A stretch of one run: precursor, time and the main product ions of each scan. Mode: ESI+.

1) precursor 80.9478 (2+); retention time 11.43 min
#m/z,Int. %
80.9479,100
79.0542,61
54.0342,36
53.0389,8
97.8374,4
60.9164,4
69.3604,4
70.5809,4
54.9368,4
77.4580,4
63.3187,4
54.8356,3

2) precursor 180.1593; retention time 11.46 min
#m/z,Int. %
72.0808,100
152.1436,79
109.0649,48
130.1399,45
116.0689,42

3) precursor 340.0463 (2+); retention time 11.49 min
#m/z,Int. %
223.6658,100
57.0701,58
58.0654,50
140.1434,27
91.6213,23
71.0371,22
329.4887,16
184.1085,15
123.1168,15
345.1249,14
102.4485,13
288.6891,13
227.7249,13
74.9777,13

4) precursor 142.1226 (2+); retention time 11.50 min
#m/z,Int. %
57.0702,100
55.0545,47
142.1226,16
60.0446,12
83.0855,11
118.9674,10
100.0869,9
101.0961,8
59.0605,5
114.0913,4
59.0494,2

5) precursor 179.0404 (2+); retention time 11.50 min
#m/z,Int. %
119.0855,100
155.9335,57
151.1115,54
121.1010,53
137.0822,49
161.1324,41
133.1012,40
164.0400,39
59.0494,34
91.0543,32
147.1723,30
95.0853,30
190.3903,30
89.1113,29

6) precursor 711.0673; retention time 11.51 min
#m/z,Int. %
177.0436,100
179.0406,67
71.0371,12
285.0475,10
283.0504,7
88.0636,4
181.0376,3
336.0525,3
628.0499,2
683.3970,2
369.0145,2
287.0440,2
382.2271,2
446.4088,2

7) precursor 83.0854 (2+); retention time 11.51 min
#m/z,Int. %
55.0546,100
83.0855,9
53.0390,4
53.0026,4

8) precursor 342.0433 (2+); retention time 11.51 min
#m/z,Int. %
91.6230,100
58.0654,65
299.7339,47
224.3047,44
198.0606,44
359.4517,43
57.0702,42
244.6547,41
148.8394,38
91.5154,38
131.5339,37
123.9489,37
110.7594,36
98.5696,35

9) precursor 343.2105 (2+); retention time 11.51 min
#m/z,Int. %
139.0026,100
157.0132,95
57.0702,12
111.0077,6
75.9924,4

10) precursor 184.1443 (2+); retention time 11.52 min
#m/z,Int. %
125.1074,100
84.0808,18
96.0807,8
184.1445,7
59.0607,6
102.0913,3
104.1069,3
126.0915,3

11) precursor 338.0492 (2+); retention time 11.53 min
#m/z,Int. %
242.2112,100
183.0846,68
182.0813,49
58.0654,23
71.0372,19
155.0898,17
278.9459,14
57.0702,13
154.0864,13
305.8908,12
96.9950,11
363.0198,11
142.4881,10
129.0910,10

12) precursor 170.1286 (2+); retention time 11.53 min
#m/z,Int. %
111.0917,100
70.0652,13
170.1288,10
59.0606,7
68.0496,7
112.0756,4
93.0573,3
92.0494,3

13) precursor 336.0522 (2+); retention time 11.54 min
#m/z,Int. %
242.2111,100
58.0654,43
202.1074,28
129.0909,26
123.1168,13
81.0699,9
171.1253,8
84.0808,7
258.1693,7
177.0437,7
245.1492,6
143.0945,5
145.0497,5
140.1437,5

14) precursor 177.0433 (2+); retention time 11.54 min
#m/z,Int. %
153.9367,100
135.9266,48
59.0493,16
131.0857,16
159.1169,15
121.1013,11
149.0231,10
159.0804,10
137.5518,8
132.0281,8
135.1168,7
107.0855,7
70.7853,7
132.0603,7

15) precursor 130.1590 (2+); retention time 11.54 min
#m/z,Int. %
130.1591,100
89.0597,22
74.0964,18
57.0702,15
86.0059,2
112.0757,1
88.1120,1
70.0652,1
88.0756,1

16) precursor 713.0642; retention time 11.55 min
#m/z,Int. %
179.0406,100
177.0435,89
181.0377,24
71.0371,17
285.0471,15
338.0492,11
287.0439,8
88.0636,8
283.0494,6
73.0342,4
336.0532,3
340.0475,2
536.6776,2
299.2094,2

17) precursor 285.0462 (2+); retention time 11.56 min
#m/z,Int. %
88.0757,100
95.0855,79
69.0699,71
57.0701,65
83.0855,60
81.0698,47
109.1012,46
278.9461,39
267.2104,25
97.1012,23
123.1169,22
133.1011,22
296.9563,19
225.2212,18

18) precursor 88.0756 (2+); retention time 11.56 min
#m/z,Int. %
88.0757,100
70.0652,23
72.9981,4
60.0446,1
56.0497,1

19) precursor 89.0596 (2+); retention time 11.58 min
#m/z,Int. %
89.0597,100
72.0808,5
72.0444,5
58.0290,3
108.7472,2
69.1337,2
77.5920,2
103.9260,2
91.6232,2
65.9067,2
66.2980,2
65.1653,2
61.7564,2
52.5359,2

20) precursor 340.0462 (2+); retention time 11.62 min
#m/z,Int. %
71.0371,100
295.7738,72
179.0406,62
255.6087,59
78.0932,54
153.1458,52
361.5905,52
246.4739,51
236.4660,51
58.0654,51
124.5326,50
200.3393,50
168.3992,50
141.8733,50

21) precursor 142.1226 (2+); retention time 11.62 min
#m/z,Int. %
57.0702,100
55.0546,43
83.0855,13
142.1228,12
60.0447,10
101.0962,9
118.9674,8
59.0606,5
100.0869,5
84.0808,4
114.0912,2

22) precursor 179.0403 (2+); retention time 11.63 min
#m/z,Int. %
155.9335,100
161.0961,80
137.0961,49
164.0400,48
119.0855,41
137.0822,38
151.1117,36
105.0700,30
133.1007,28
137.9227,24
109.0649,23
118.4663,23
137.1323,22
197.7014,22

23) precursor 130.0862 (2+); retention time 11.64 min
#m/z,Int. %
89.0597,100
74.0965,75
57.0702,61
86.0059,12
130.0862,11
112.0759,7
88.1121,7
70.0652,4

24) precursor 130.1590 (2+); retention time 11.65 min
#m/z,Int. %
130.1591,100
89.0597,32
74.0965,19
57.0702,14
86.0059,4
88.1121,2
112.0757,2
87.0040,2
88.0757,1
70.0652,1

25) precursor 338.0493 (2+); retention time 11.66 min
#m/z,Int. %
183.0851,100
71.0371,66
182.0815,64
91.6226,55
154.0863,22
155.0897,19
96.9953,19
360.8816,15
265.1612,15
298.2033,14
115.6885,13
160.2256,12
118.4124,12
91.6202,12

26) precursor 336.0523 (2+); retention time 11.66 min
#m/z,Int. %
333.8627,100
342.4485,87
92.0895,83
184.7096,78
116.7153,78
112.0332,77
277.1872,76
58.0654,76
77.0328,67
71.7495,66
58.3031,65
95.0070,65
69.6359,63
63.6489,63

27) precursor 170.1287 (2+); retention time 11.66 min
#m/z,Int. %
111.0917,100
70.0652,14
170.1288,12
68.0496,8
59.0607,7
112.0757,4
92.0495,4
93.0573,4

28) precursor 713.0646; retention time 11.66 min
#m/z,Int. %
179.0406,100
177.0435,80
181.0377,22
285.0465,17
71.0371,16
287.0437,9
88.0637,8
283.0502,7
340.0472,3
73.0341,3
338.0488,2
653.4543,2

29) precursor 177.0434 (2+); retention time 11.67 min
#m/z,Int. %
153.9370,100
135.9263,69
91.6218,38
159.1171,32
159.0805,26
149.0233,15
59.0494,15
107.0856,12
135.1169,12
96.9952,9
171.9463,9
159.0470,8
93.0699,8
121.1011,8

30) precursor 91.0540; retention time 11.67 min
#m/z,Int. %
91.0542,100
65.0387,10

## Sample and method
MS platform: Thermo Exactive Plus Orbitrap
Run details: run type: blank; method: HILIC, positive mode
Data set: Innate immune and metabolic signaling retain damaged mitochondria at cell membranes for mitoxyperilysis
